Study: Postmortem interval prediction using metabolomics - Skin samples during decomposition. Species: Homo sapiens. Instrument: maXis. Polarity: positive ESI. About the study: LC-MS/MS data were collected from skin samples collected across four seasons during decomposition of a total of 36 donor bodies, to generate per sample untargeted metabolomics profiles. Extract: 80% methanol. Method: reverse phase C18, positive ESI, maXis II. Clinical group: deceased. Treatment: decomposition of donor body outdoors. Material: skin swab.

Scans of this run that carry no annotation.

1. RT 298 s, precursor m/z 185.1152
above 33% of base peak:
185.1139
8-33%:
144.0506
below 8%:
109.0902 161.9998 167.0936 170.9662

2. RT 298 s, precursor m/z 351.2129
above 33% of base peak:
351.2119
8-33%:
95.0867 149.0575 257.1025 334.2147 349.1689 349.2059
below 8%:
163.0679 175.0149 177.0886 203.0635 247.1308 268.7877 297.1122

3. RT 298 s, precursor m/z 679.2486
above 33% of base peak:
337.1039 365.1351 366.1385
8-33%:
338.1078
below 8%:
141.1475 317.1809 335.2273 337.2356 339.1140 365.0402 366.0410 367.1527 367.1964 677.3213

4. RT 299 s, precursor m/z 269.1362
above 33% of base peak:
269.1378
8-33%:
99.0489 105.0271 115.0539 159.1123 167.1088 171.0548 209.1190 229.2149 246.1156 251.1609 251.1893 252.1911 267.0923

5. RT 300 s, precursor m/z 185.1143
above 33% of base peak:
185.1142
8-33%:
127.0752 133.8871 166.0900
below 8%:
120.0855 121.0580 163.0266

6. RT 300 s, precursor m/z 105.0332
above 33% of base peak:
105.0338
8-33%:
77.0413

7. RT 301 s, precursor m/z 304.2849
above 33% of base peak:
304.2835
8-33%:
122.0839
below 8%:
146.0770 163.0759 164.0508 166.0800 191.0394 220.0520 253.0138 256.2319 257.2443 258.1568 260.1671 287.1782

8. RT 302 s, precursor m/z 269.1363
above 33% of base peak:
269.1358
8-33%:
205.1597 249.1751 250.1687 251.1839 267.1605
below 8%:
101.0266 125.0616 125.1042 212.0382 225.1237 229.2088 251.2088 267.1346

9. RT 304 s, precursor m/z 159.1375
above 33% of base peak:
89.0620 103.0694 110.1238 123.0731 141.0866

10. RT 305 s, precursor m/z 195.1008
above 33% of base peak:
195.0984
8-33%:
133.0950 178.0933 179.1125 184.1016

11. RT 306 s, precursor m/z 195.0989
above 33% of base peak:
195.1001
8-33%:
177.1285 192.1123

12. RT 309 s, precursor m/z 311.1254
above 33% of base peak:
311.1275
8-33%:
95.0893 98.0674 111.0761 141.0939 179.1396 193.0981 194.1032 267.1146 277.2194 291.2047 294.2160 295.2146 309.2062

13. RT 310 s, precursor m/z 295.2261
above 33% of base peak:
95.0855 105.0516 123.0792 123.1182 137.0625 161.1359 169.1128 193.1664 195.1477 277.1632 277.2119 279.2419 295.2231
8-33%:
119.0843

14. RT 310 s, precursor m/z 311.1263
above 33% of base peak:
311.1225
8-33%:
95.0361 95.0865 107.0868 123.1116 124.0885 142.9349 155.1069 157.0725 175.1183 199.1362 291.1967 292.1949 309.2031

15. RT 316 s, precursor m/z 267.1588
above 33% of base peak:
267.1555
8-33%:
85.1005 99.0425 109.1065 172.1170 181.1380 183.1122 196.0590 209.1198 211.0538 249.1461 249.1891 250.1667 251.1372

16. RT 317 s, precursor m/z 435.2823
above 33% of base peak:
433.2597 435.2781
8-33%:
105.0729 163.0150 163.0787 175.1477 224.0998 225.1055 261.1042 317.1474 327.1587 400.2462 418.2822 433.2258

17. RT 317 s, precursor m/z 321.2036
above 33% of base peak:
101.0634 107.0346 161.0745 162.0828 169.0968 205.1084 230.1236 237.0385 245.0966 319.2030
8-33%:
101.0256 145.0860 189.2160 195.1644

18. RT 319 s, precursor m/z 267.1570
above 33% of base peak:
97.0975 121.0972 127.1093 151.0664 151.1214 161.0947 165.0924 193.1275 230.1925 231.2215 243.0856 250.1232 251.1964 265.1311

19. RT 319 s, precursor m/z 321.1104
above 33% of base peak:
321.1113
8-33%:
165.1216 173.0964 174.0874 176.0703 186.1174 193.1240 209.0733 232.1475 241.1536 301.2944 303.1941 319.1541 319.3058

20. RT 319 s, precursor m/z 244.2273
above 33% of base peak:
244.2234
below 8%:
81.0445 95.0888 109.0996 119.0830 143.1017 165.1694 173.0921 183.1401 207.1605 226.2210 227.1684 227.2037 228.1769

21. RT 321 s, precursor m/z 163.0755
above 33% of base peak:
105.0352 163.0786
8-33%:
107.0718
below 8%:
89.0496

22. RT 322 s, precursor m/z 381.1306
above 33% of base peak:
193.1261 379.1199
8-33%:
95.0621 98.9687 131.0684 161.0922 193.0847 260.1646 315.1661 318.2228 323.2173 378.9391 379.0770 379.2285

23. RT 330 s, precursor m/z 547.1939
above 33% of base peak:
337.1049
8-33%:
233.0768 338.1058
below 8%:
191.1475 233.0378 234.0865 252.0494 336.9368 337.0062 338.0664 339.0979 545.1739 545.2842 545.3513

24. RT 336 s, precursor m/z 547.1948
above 33% of base peak:
337.1051
8-33%:
233.0781 338.1075
below 8%:
121.0851 234.0759 261.1071 336.9718 338.0386 339.1108 340.0712 363.2015 544.3276 545.2803 545.3354

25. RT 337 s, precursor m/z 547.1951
above 33% of base peak:
337.1028
8-33%:
233.0764 338.1031
below 8%:
184.0645 233.0494 234.0793 337.0072 337.2178 337.2433 338.2221 339.1090 545.1679 545.3038 545.3575

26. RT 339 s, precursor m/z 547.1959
above 33% of base peak:
337.1033
8-33%:
233.0783 338.1050
below 8%:
181.2041 261.1104 315.1107 317.2281 321.2351 337.2199 337.2406 339.0970 545.1660 545.3040 545.3436

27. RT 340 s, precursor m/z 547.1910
above 33% of base peak:
337.1040
8-33%:
233.0708 338.1033 545.3720
below 8%:
111.0742 235.0932 261.1111 266.1801 291.1532 337.2422 339.1032 544.3284 545.1763 545.2104

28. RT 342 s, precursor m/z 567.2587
above 33% of base peak:
337.1069
8-33%:
251.1261 338.1082 359.1622 565.2557 565.3441
below 8%:
125.1001 177.0596 252.1309 261.1152 273.2136 337.0213 549.3231 564.3686

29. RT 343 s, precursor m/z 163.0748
above 33% of base peak:
105.0360 163.0777
below 8%:
107.0734 119.0346 119.0496 139.9444 139.9638

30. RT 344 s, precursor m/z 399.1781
above 33% of base peak:
399.1835
8-33%:
142.9388 269.2031 296.1035 345.1485
below 8%:
84.0833 97.0980 109.0687 187.0817 198.0122 231.0753 242.1391 344.1555 384.2749

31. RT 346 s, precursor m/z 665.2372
above 33% of base peak:
337.1020 351.1137
8-33%:
338.1051 352.1237 663.4241
below 8%:
233.1831 335.2155 337.0234 351.0489 353.1173 380.1605 393.1100 393.1835 443.1602

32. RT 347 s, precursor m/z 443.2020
above 33% of base peak:
443.2029
8-33%:
363.3049
below 8%:
142.9417 178.1679 195.1219 213.1625 233.0787 234.0870 291.2856 297.2065 363.2432 364.2940 364.3191 441.1151

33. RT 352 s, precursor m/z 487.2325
above 33% of base peak:
407.3383 487.2267
8-33%:
133.0856 239.1468 408.3319
below 8%:
143.1070 177.1300 195.1341 213.2310 367.2848 419.1660 437.1985 484.3903 485.1945

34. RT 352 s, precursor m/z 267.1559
above 33% of base peak:
267.1583
8-33%:
91.0592 127.0747 172.1149 207.1396 223.1925 233.1617 248.2025 249.1504 249.1900 249.2253 252.1648
below 8%:
110.0982 205.1855

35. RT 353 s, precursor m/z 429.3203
above 33% of base peak:
429.3164
8-33%:
233.0736
below 8%:
105.0755 133.1022 197.1253 201.1626 217.1025 219.1244 282.0612 295.2034 311.0945 333.1415 411.2854 427.3218

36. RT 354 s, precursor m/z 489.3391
above 33% of base peak:
407.3346 489.3407
8-33%:
408.3264
below 8%:
89.0587 133.0866 177.1110 213.0389 239.1491 257.2155 407.2622 470.3127 487.1969 487.2376 487.3235

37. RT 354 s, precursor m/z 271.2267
above 33% of base peak:
95.0851 99.0858 111.1023 112.1299 131.1649 135.0846 143.1073 165.1094 179.1508 193.1280 211.0997 235.1925 253.1883 253.2178

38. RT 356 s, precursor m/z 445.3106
above 33% of base peak:
445.3145
8-33%:
147.1132 163.0728 195.1180 202.9586 220.9668 333.1049 363.3101
below 8%:
107.0742 109.1125 245.2076 278.1829 364.3091 425.2397

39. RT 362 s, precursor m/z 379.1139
above 33% of base peak:
105.0358 163.0750 164.0785 379.1086
8-33%:
106.0324 164.0947 175.1196 182.1516 189.1143 231.1397 247.0804 349.2514 377.1809 377.2754

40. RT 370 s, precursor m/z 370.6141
above 33% of base peak:
105.0331 163.0780 164.0762
8-33%:
368.1437
below 8%:
99.0447 125.1208 166.9982 207.1833 214.9634 229.2036 253.0047 316.9993 317.9338 351.2781

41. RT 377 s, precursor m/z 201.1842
above 33% of base peak:
201.1805
8-33%:
97.0644 97.1052
below 8%:
89.0614 95.0918 101.0584 103.0767 111.0710 113.1010 115.0712 135.0779 135.1016 159.1307 181.1550

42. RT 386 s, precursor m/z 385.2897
above 33% of base peak:
107.0707 385.2877
8-33%:
102.0563 108.0743 130.0438 133.0737 148.0603 187.0282 239.2288 263.1259 311.1988
below 8%:
133.0885 347.2410 383.2606

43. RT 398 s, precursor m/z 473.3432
above 33% of base peak:
473.3447
8-33%:
391.3398
below 8%:
118.0966 133.0867 176.1331 177.0638 177.1184 195.1230 197.2267 261.1163 291.2140 392.3441 453.2904 471.3226

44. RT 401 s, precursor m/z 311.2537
above 33% of base peak:
311.2534
below 8%:
85.1023 151.1292 189.1036 197.1735 201.1473 209.1490 237.2380 252.2090 255.0319 256.2394 266.2606 293.1775 309.1708

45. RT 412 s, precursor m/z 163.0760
above 33% of base peak:
105.0359 163.0730
8-33%:
121.1045

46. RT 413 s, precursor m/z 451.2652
above 33% of base peak:
451.2640
below 8%:
93.0684 119.0870 131.0797 133.0889 245.2325 256.1529 261.2166 275.2023 395.2128 415.3258 435.3584 449.2925 449.3315

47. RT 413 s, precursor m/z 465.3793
above 33% of base peak:
133.0906 177.1128 283.1699 463.2064
8-33%:
181.1976 183.1829 185.1229 197.1394 293.2061 378.2870 463.1645 463.2363 463.3104 463.3392

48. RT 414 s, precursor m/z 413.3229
above 33% of base peak:
413.3212
below 8%:
83.0920 95.0798 125.0982 165.1707 196.1472 245.2085 255.1579 295.1370 297.2643 307.2806 378.2285 411.2610 411.2989

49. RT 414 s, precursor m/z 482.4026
above 33% of base peak:
133.0854 283.1778 465.3665 465.3853 466.3890 479.2758 482.3981
8-33%:
112.1050 177.1068 195.0836 201.1586 378.1852 479.3452 480.2801

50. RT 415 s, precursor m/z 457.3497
above 33% of base peak:
457.3438
8-33%:
455.3184 455.3487
below 8%:
133.0965 191.1827 225.0720 231.1354 241.1572 269.0703 276.2153 327.1449 421.3091 421.3473 437.3105

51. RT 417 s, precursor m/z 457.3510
above 33% of base peak:
457.3494
8-33%:
211.2018 455.3141 455.3627
below 8%:
157.1015 229.2129 230.1630 232.1186 233.1460 311.2665 333.1152 391.2367 423.2859 437.3004

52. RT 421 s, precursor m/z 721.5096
above 33% of base peak:
721.5075
8-33%:
147.0344 365.1328 407.1805 719.4252
below 8%:
191.1124 251.1485 337.1015 338.1032 413.2458 444.4821 534.2807 703.4625 719.4891

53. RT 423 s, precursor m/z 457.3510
above 33% of base peak:
457.3513
below 8%:
108.0685 163.1530 165.0655 181.0895 189.1635 245.2288 313.2705 325.3002 411.3203 454.1815 454.3031 455.1217 455.2997

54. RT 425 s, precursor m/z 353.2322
above 33% of base peak:
195.1037 225.0787
8-33%:
125.1327 151.0722 165.0913 181.0756 193.0956 196.1015 233.0563 281.1429 329.1006 351.1863 351.2052 351.2263

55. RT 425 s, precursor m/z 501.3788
above 33% of base peak:
501.3753
8-33%:
261.1097 482.3827
below 8%:
136.0754 154.0857 155.0961 157.0910 175.1333 233.0844 265.1320 271.2235 313.1782 343.0999 427.2458

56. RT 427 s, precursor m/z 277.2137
above 33% of base peak:
277.2107
8-33%:
95.0882 229.1385
below 8%:
135.1207 165.0529 195.1391 235.2088

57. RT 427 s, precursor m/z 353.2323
above 33% of base peak:
125.1033 125.1315 127.1196 166.0749 181.0835 195.0965 197.0781 211.0839 235.1171 281.1371 305.2457 331.1494 331.2907 351.2098

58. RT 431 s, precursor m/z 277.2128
above 33% of base peak:
277.2102
8-33%:
191.0878 218.1122 219.2037 221.1544 233.1410 243.1129 259.2260
below 8%:
241.8041

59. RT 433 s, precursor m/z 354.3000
above 33% of base peak:
90.0555 354.2955
8-33%:
91.0577 93.0728 113.0281 135.1129 167.0666 167.1394 213.1860 225.0722 265.2420 331.3108 339.2623 339.2938

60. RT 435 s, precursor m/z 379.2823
above 33% of base peak:
158.9963 175.1351 176.1129 183.1092 213.1238 223.1054 343.1646 361.2376 377.2694 377.3028
8-33%:
336.1776 360.2542 377.2118

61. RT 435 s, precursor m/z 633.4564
above 33% of base peak:
633.4531
8-33%:
631.4081 631.4377
below 8%:
145.0781 168.1152 221.1140 317.1786 325.1910 334.1225 337.1044 355.2573 613.3586 615.3381 630.5096

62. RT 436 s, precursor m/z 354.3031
above 33% of base peak:
225.0711 230.1391 243.1660 265.2515 331.3069 335.2959 354.3079
8-33%:
90.0541 116.0475 153.1236 264.2468 313.2823 319.2202 321.2642

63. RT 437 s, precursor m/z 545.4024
above 33% of base peak:
545.4012
8-33%:
337.1033
below 8%:
185.1199 233.0563 233.0796 261.1172 299.2037 333.2417 338.1037 360.2087 381.2237 543.2725 543.3700 543.4310

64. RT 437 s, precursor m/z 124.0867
above 33% of base peak:
124.0866
8-33%:
97.1009
below 8%:
102.5155

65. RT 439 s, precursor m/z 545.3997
above 33% of base peak:
545.3964
8-33%:
337.0982 338.1098
below 8%:
115.0688 135.1117 213.1086 233.0661 238.1236 293.1154 337.2601 356.1825 509.3463 526.3644 543.3462

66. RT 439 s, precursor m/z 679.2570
above 33% of base peak:
337.1041 365.1355
8-33%:
325.2091 338.1072 366.1404
below 8%:
321.2404 337.0487 339.1082 366.1040 367.1114 367.1457 379.2789 677.4138 677.4708

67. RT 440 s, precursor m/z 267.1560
above 33% of base peak:
267.1529
below 8%:
153.1242 157.0965 159.1021 209.1197 247.2557 249.1392 265.1805

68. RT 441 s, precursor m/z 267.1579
above 33% of base peak:
267.1540
8-33%:
155.1158 226.9854 248.2201 249.1550
below 8%:
205.2020 211.1388 213.1436 247.2331

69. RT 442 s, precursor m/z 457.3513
above 33% of base peak:
95.0869 111.0629 111.1082 159.0741 179.1441 245.1472 287.2396 343.2677 376.3000 409.3001 415.3617 441.3140 455.2817 455.3197

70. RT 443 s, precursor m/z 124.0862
above 33% of base peak:
124.0867
below 8%:
122.5146

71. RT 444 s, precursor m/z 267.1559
above 33% of base peak:
267.1535
8-33%:
97.0976 121.1038 137.1321 149.1049 167.1450 185.1453 199.1545 249.1392 251.2483
below 8%:
109.0996

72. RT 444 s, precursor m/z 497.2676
above 33% of base peak:
295.2232 495.2286 497.2731
8-33%:
139.1087 161.1233 178.1330 262.1093 287.2110 441.1949 460.3538 481.3460 495.2636 495.3191 495.3653

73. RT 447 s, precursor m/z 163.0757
above 33% of base peak:
105.0372 163.0733
8-33%:
105.0218
below 8%:
123.1257

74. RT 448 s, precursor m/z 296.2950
above 33% of base peak:
296.2921
8-33%:
109.1020 123.0958 135.1088 137.1058 142.1033 149.0660 156.1319 163.1457 277.2117 279.1878
below 8%:
93.0613 142.1240 275.1848

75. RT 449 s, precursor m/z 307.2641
above 33% of base peak:
81.0616 99.0806 117.0743 123.1172 155.1108 159.1239 167.0986 167.1388 177.1251 191.1727 207.1769 223.1736 237.1846 289.2581

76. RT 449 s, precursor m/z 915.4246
above 33% of base peak:
601.3140 602.3120
8-33%:
259.0316 315.0922
below 8%:
241.0425 309.2805 314.9990 471.1458 499.2391 545.2574 575.2838 602.1894 603.2383 603.3240

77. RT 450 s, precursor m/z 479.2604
above 33% of base peak:
479.2576
8-33%:
207.1745 209.1181 233.0849 267.1575 343.3046 355.2977 398.3426 423.1904 460.3398 463.4055 477.2631 477.3037 477.3926

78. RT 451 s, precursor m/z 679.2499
above 33% of base peak:
337.1038 365.1334
8-33%:
338.1118 365.0877 366.1407
below 8%:
115.0757 233.1664 335.2202 367.1432 675.3869 676.3837 676.4592 677.3386 677.4378

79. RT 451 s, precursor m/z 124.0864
above 33% of base peak:
124.0868

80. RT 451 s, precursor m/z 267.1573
above 33% of base peak:
267.1552
8-33%:
95.0536 95.0846 165.0436 212.1942 233.2259 247.2230 265.1766 265.1938
below 8%:
205.1834

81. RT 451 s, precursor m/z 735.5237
above 33% of base peak:
735.5226
8-33%:
337.1087 365.1386
below 8%:
177.1132 261.0641 261.1111 349.2100 394.0737 419.1536 419.2925 425.3149 466.3378 731.5359 732.4526

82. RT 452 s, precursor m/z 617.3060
above 33% of base peak:
617.3067
8-33%:
179.0675 259.0362 315.0974 389.1714
below 8%:
261.1026 269.1335 316.0907 331.0928 332.0966 337.0763 443.1813 544.2539 615.4725

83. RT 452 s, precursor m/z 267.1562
above 33% of base peak:
267.1538
8-33%:
251.2258 263.0953
below 8%:
123.1011 135.1224 184.1066

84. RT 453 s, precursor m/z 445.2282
above 33% of base peak:
233.0782 429.3758 443.3331 445.2266
8-33%:
187.1485 188.1413 189.1201 191.1081 215.1818 247.2452 427.3299 427.3627 429.3385 443.2854

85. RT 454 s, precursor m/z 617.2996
above 33% of base peak:
617.3022
8-33%:
315.0959 389.1637
below 8%:
167.0774 258.9879 259.0250 269.1353 275.0290 315.0645 331.0895 389.1024 487.1714 614.4332 615.4225

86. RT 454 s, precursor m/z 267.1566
above 33% of base peak:
267.1533
8-33%:
97.1042 171.1156 223.2084 226.1402 231.1542 233.0708
below 8%:
209.1428 237.2988 248.2419

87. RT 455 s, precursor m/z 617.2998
above 33% of base peak:
617.3044
8-33%:
259.0328 269.1342 315.1009 337.0927 389.1657 561.2358
below 8%:
179.0699 269.0860 275.0376 331.0901 515.2291 614.3544 615.4346

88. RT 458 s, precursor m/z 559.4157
above 33% of base peak:
559.4166
8-33%:
319.0800 373.0938
below 8%:
111.0717 115.0764 165.0862 207.1349 225.0585 228.0975 281.0650 283.1384 301.1780 415.1796 557.1115

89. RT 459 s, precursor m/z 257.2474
above 33% of base peak:
257.2442
below 8%:
85.1003 97.1005 117.0850 163.0738 167.1436 205.1756 209.1206 220.1926 223.1261 237.2215

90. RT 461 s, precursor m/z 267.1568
above 33% of base peak:
93.0563 135.1130 178.1632 209.1169 247.2457 249.0991 249.1352 265.2589

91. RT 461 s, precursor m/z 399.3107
above 33% of base peak:
125.0587 143.0694 239.2322 381.3121 397.2920 397.3447
8-33%:
83.0721 97.0683 135.1106 144.0739 177.1308 235.1770 333.3218 397.2500
